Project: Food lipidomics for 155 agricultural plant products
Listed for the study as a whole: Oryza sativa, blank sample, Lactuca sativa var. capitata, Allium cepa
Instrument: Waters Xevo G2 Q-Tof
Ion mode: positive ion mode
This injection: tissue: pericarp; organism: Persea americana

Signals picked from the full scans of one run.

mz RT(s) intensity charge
918.728 399 4.7e2 -
959.798 399 4.7e2 -
667.604 399 4.5e2 -
863.742 399 1.7e3 -
864.749 399 1.5e3 -
787.604 399 8.0e2 -
716.522 399 5.0e2 -
869.729 399 4.9e2 -
879.736 399 4.9e2 -
880.771 399 4.9e2 -
251.188 399 4.5e2 -
684.605 399 1.7e3 -
865.773 399 1.5e3 -
858.718 399 7.6e2 -
786.677 399 6.5e2 -
867.701 400 7.4e2 -
875.526 400 6.3e2 -
837.745 400 5.8e2 -
833.713 400 5.5e2 -
766.620 400 5.5e2 -
832.712 400 5.4e2 -
1024.840 400 5.3e2 -
421.325 400 5.1e2 -
784.654 400 2.5e3 -
728.653 400 1.9e3 -
706.632 400 1.5e3 -
889.788 400 1.1e3 -
696.645 400 1.0e3 -
836.727 400 8.3e2 -
878.746 400 8.2e2 -
750.619 400 6.9e2 -
652.676 400 5.9e2 -
956.753 400 5.7e2 -
825.699 400 5.0e2 -
981.795 400 4.7e2 -
748.613 400 4.6e2 -
871.517 400 2.5e3 -
129.102 400 1.5e3 -
427.376 400 1.0e3 -
711.579 400 5.5e2 -
830.691 400 5.2e2 -
838.738 400 5.2e2 -
903.768 400 5.1e2 -
195.123 400 4.4e2 -
787.594 401 9.9e2 -
708.645 401 7.0e2 -
873.746 401 6.7e2 -
517.285 401 6.6e2 -
646.591 401 5.3e2 -
1032.830 401 5.0e2 -
650.621 401 4.5e2 -
873.513 401 2.0e3 -
114.092 401 1.4e3 -
279.163 401 7.9e2 -
945.765 401 7.3e2 -
780.630 401 6.9e2 -
786.660 401 5.7e2 -
477.366 401 5.4e2 -
967.783 401 4.7e2 -
945.801 401 7.9e2 -
1018.811 401 4.5e2 -
699.593 401 2.0e3 1
885.743 401 1.2e3 -
982.810 401 7.9e2 -
787.603 401 6.2e2 -
279.157 401 6.1e2 -
933.826 401 4.8e2 -
449.330 401 4.6e2 -
864.778 402 1.4e3 -
729.662 402 8.6e2 -
921.752 402 6.9e2 -
710.620 402 6.3e2 -
251.183 402 5.8e2 -
868.716 402 5.5e2 -
167.033 402 5.3e2 -
895.716 402 8.3e2 -
983.759 402 8.1e2 -
736.699 402 7.1e2 -
905.746 402 2.4e3 -
774.269 402 9.2e2 -
773.272 402 9.1e2 -
780.637 402 7.8e2 -
171.145 402 7.0e2 -
111.092 402 6.5e2 -
866.775 402 6.2e2 1
477.360 402 4.6e2 -
872.569 402 2.7e3 -
392.287 402 2.0e3 -
892.800 402 8.0e2 -
574.521 402 5.0e2 -
697.614 402 4.4e2 -
896.725 403 1.4e3 -
911.747 403 1.0e3 -
903.789 403 6.1e2 -
861.767 403 4.8e2 -
946.809 403 4.4e2 -
190.954 403 1.1e3 -
983.792 403 1.0e3 -
893.704 403 7.8e2 -
772.277 403 7.3e2 -
116.107 403 5.3e2 -
933.771 403 4.8e2 -
981.800 403 7.6e2 -
985.788 403 6.3e2 -
868.703 403 5.4e2 -
1034.801 403 4.3e2 -
884.730 404 2.0e3 -
906.759 404 1.4e3 -
1018.831 404 5.8e2 -
171.135 404 5.3e2 -
696.658 404 1.2e3 -
517.294 404 9.8e2 -
854.711 404 8.5e2 -
519.294 404 6.7e2 -
848.754 404 5.1e2 -
898.715 404 4.7e2 -
982.784 404 4.6e2 -
478.389 404 4.5e2 -
863.750 404 2.1e3 -
149.023 404 1.3e3 -
1032.812 404 1.1e3 -
894.711 404 7.6e2 -
929.775 404 7.4e2 -
915.711 404 7.1e2 -
764.684 404 6.2e2 -
279.156 404 6.0e2 -
895.743 404 4.7e2 -
697.686 404 1.4e3 -
858.716 404 1.1e3 -
1023.785 404 5.2e2 -
866.760 405 1.2e3 -
916.797 405 6.1e2 -
723.640 405 6.1e2 -
321.278 405 6.0e2 -
897.714 405 9.1e2 -
574.513 405 7.6e2 -
784.672 405 7.6e2 1
951.778 405 6.8e2 -
983.768 405 5.9e2 -
782.656 405 1.6e3 -
726.701 405 7.4e2 -
893.737 405 7.1e2 -
873.579 405 7.0e2 -
903.771 405 5.3e2 -
970.818 405 5.2e2 -
714.504 405 5.0e2 -
925.767 405 4.7e2 -
884.733 405 2.4e3 -
938.767 405 6.2e2 -
937.745 405 5.3e2 -
226.181 405 4.6e2 -
477.359 405 4.4e2 -
399.345 406 1.8e3 -
838.738 406 6.6e2 -
139.045 406 4.5e2 -
546.525 406 1.1e3 -
909.706 406 9.7e2 -
898.728 406 7.3e2 -
867.721 406 6.8e2 -
718.661 406 4.4e2 -
450.351 406 6.9e2 -
1053.880 406 4.8e2 -
934.806 406 4.7e2 -
910.806 406 1.8e3 -
171.149 406 1.0e3 -
546.519 406 8.8e2 1
279.161 406 8.2e2 -
882.766 406 7.7e2 -
878.768 406 6.5e2 -
982.801 406 6.0e2 -
893.719 407 1.1e3 1
834.718 407 1.1e3 -
947.757 407 8.9e2 -
869.717 407 8.0e2 -
866.762 407 7.6e2 -
660.576 407 4.7e2 -
931.757 407 2.3e3 1
914.801 407 6.4e2 -
416.373 407 6.3e2 -
876.797 407 5.9e2 -
971.808 407 5.4e2 -
190.959 407 1.2e3 -
854.740 407 6.6e2 -
911.844 407 6.2e2 -
936.721 407 5.2e2 -
922.771 408 7.1e2 -
835.718 408 6.4e2 -
188.957 408 1.7e3 -
887.750 408 8.6e2 -
907.761 408 7.7e2 -
279.156 408 6.9e2 -
946.798 408 5.3e2 -
912.743 408 1.3e3 -
942.779 408 9.6e2 -
867.700 408 8.1e2 -
838.745 408 7.6e2 -
1059.839 408 7.0e2 -
935.725 408 5.1e2 -
967.796 408 4.6e2 -
893.737 408 8.0e2 -
854.727 408 7.4e2 -
948.771 408 7.3e2 1
982.825 408 4.3e2 1
907.787 409 1.4e3 -
427.382 409 1.0e3 -
783.637 409 9.6e2 -
866.705 409 6.6e2 -
917.792 409 4.6e2 -
861.734 409 2.2e3 -
905.764 409 1.3e3 -
427.373 409 1.2e3 -
519.292 409 6.9e2 1
885.734 409 1.5e3 -
660.592 409 1.3e3 1
1058.823 409 1.1e3 -
874.771 409 5.3e2 -
853.713 409 4.5e2 -
929.790 409 9.0e2 -
894.756 409 7.8e2 1
644.561 409 6.9e2 -
903.771 409 6.2e2 -
664.403 409 5.5e2 -
643.568 410 1.7e3 -
128.106 410 6.5e2 -
925.779 410 6.1e2 -
273.257 410 5.3e2 -
922.802 410 4.8e2 -
941.786 410 9.2e2 -
870.720 410 8.2e2 -
477.364 410 6.2e2 -
765.622 410 5.7e2 -
866.685 410 5.3e2 -
977.857 410 4.7e2 -
170.128 410 2.5e3 -
907.758 410 1.7e3 -
885.717 410 1.1e3 -
892.784 410 1.0e3 1
450.354 410 6.9e2 -
863.767 410 6.0e2 -
905.754 410 5.4e2 -
937.733 410 5.0e2 -
913.748 410 4.7e2 -
865.768 411 1.8e3 -
895.738 411 1.3e3 -
920.807 411 7.2e2 -
750.622 411 5.4e2 -
893.540 411 5.0e2 -
952.748 411 4.8e2 -
924.762 411 4.5e2 -
915.783 411 2.7e3 -
279.162 411 7.8e2 -
921.794 411 7.3e2 -
1060.829 411 7.0e2 -
155.105 411 6.1e2 -
111.092 411 4.9e2 -
909.791 411 4.8e2 -
949.795 411 6.3e2 -
251.184 411 4.9e2 -
149.022 412 9.3e2 -
948.780 412 9.2e2 -
1054.869 412 9.1e2 -
478.375 412 8.4e2 -
909.743 412 5.8e2 -
938.837 412 4.8e2 -
958.809 412 6.9e2 -
927.790 412 6.7e2 -
955.803 412 6.5e2 -
142.938 412 6.4e2 -
897.741 412 5.5e2 -
873.591 412 4.7e2 -
957.789 412 1.6e3 -
951.789 412 7.4e2 -
421.324 412 5.3e2 -
1006.841 412 4.9e2 -
661.600 412 4.9e2 -
917.797 412 2.0e3 -
921.763 412 8.0e2 -
1063.778 412 4.7e2 -
850.616 413 2.1e3 1
392.286 413 1.8e3 -
887.758 413 1.2e3 -
879.760 413 5.4e2 -
885.709 413 1.3e3 -
864.733 413 1.0e3 -
931.780 413 9.3e2 -
932.828 413 7.5e2 -
918.784 413 7.5e2 -
896.757 413 6.5e2 -
102.095 413 5.7e2 -
921.807 413 4.9e2 -
572.531 413 1.3e3 -
1059.816 413 1.2e3 -
877.799 413 6.7e2 -
1011.777 413 4.8e2 -
478.386 413 4.5e2 -
392.296 414 1.1e3 -
909.761 414 6.0e2 -
947.752 414 4.6e2 -
889.775 414 2.0e3 -
932.780 414 1.2e3 -
149.024 414 8.6e2 -
519.284 414 5.6e2 -
935.816 414 4.7e2 -
262.885 414 4.3e2 -
779.660 414 4.6e2 -
908.774 414 1.7e3 -
802.754 414 1.0e3 -
927.719 414 6.3e2 -
428.380 414 4.9e2 -
913.786 414 4.8e2 -
961.803 415 6.7e2 -
892.779 415 1.9e3 -
958.786 415 9.8e2 -
943.785 415 6.2e2 -
849.764 415 5.7e2 -
400.350 415 5.0e2 -
959.776 415 4.9e2 -
863.708 415 4.7e2 -
911.736 415 1.8e3 -
957.766 415 1.4e3 -
931.809 415 1.3e3 -
840.771 415 9.4e2 -
876.808 415 9.3e2 -
690.508 415 8.0e2 -
802.729 415 7.4e2 -
449.343 415 6.2e2 -
984.796 415 5.8e2 -
199.165 415 5.0e2 -
983.810 415 7.9e2 1
897.757 415 6.9e2 1
935.754 415 6.4e2 -
902.809 415 4.9e2 -
941.805 415 4.9e2 -
865.786 416 1.4e3 -
710.643 416 1.1e3 -
876.751 416 5.9e2 -
449.334 416 4.6e2 -
960.787 416 8.2e2 -
923.779 416 8.1e2 -
873.580 416 7.9e2 -
714.613 416 6.8e2 -
688.486 416 5.9e2 -
848.791 416 5.8e2 -
929.790 416 5.4e2 -
803.719 416 5.3e2 -
251.186 416 4.6e2 -
846.749 416 4.6e2 -
420.319 416 1.9e3 -
948.806 416 1.1e3 1
913.741 416 9.3e2 -
957.783 416 8.3e2 -
713.608 416 8.2e2 -
670.624 416 7.3e2 -
850.747 416 6.5e2 -
918.813 416 6.2e2 -
849.775 416 5.0e2 1
1011.790 416 4.5e2 -
867.789 416 1.3e3 -
807.537 416 8.8e2 -
994.844 416 5.6e2 -
444.401 416 4.9e2 -
875.733 416 4.4e2 -
116.107 416 4.3e2 -
867.778 417 1.7e3 -
718.691 417 9.5e2 -
598.558 417 5.2e2 -
905.791 417 9.5e2 -
519.293 417 9.3e2 -
450.360 417 8.6e2 -
805.563 417 7.2e2 1
949.792 417 6.5e2 -
928.783 417 6.2e2 -
429.376 417 6.2e2 -
910.746 417 5.4e2 -
982.827 417 5.2e2 -
778.681 417 4.8e2 -
766.652 417 4.7e2 -
913.764 417 1.2e3 -
959.793 417 8.7e2 -
450.331 417 8.5e2 -
872.740 417 8.2e2 -
985.812 417 6.8e2 -
904.809 417 5.8e2 -
955.780 417 5.4e2 -
226.179 417 5.3e2 -
400.358 417 4.3e2 -
909.776 417 4.3e2 -
889.761 418 1.3e3 -
805.539 418 1.1e3 -
927.759 418 7.2e2 -
736.641 418 6.5e2 -
958.748 418 4.4e2 -
861.731 418 1.0e3 -
749.627 418 9.6e2 -
436.489 418 5.4e2 -
983.805 418 9.8e2 -
937.758 418 8.2e2 -
861.748 418 8.2e2 -
936.761 418 8.0e2 -
834.719 418 7.8e2 -
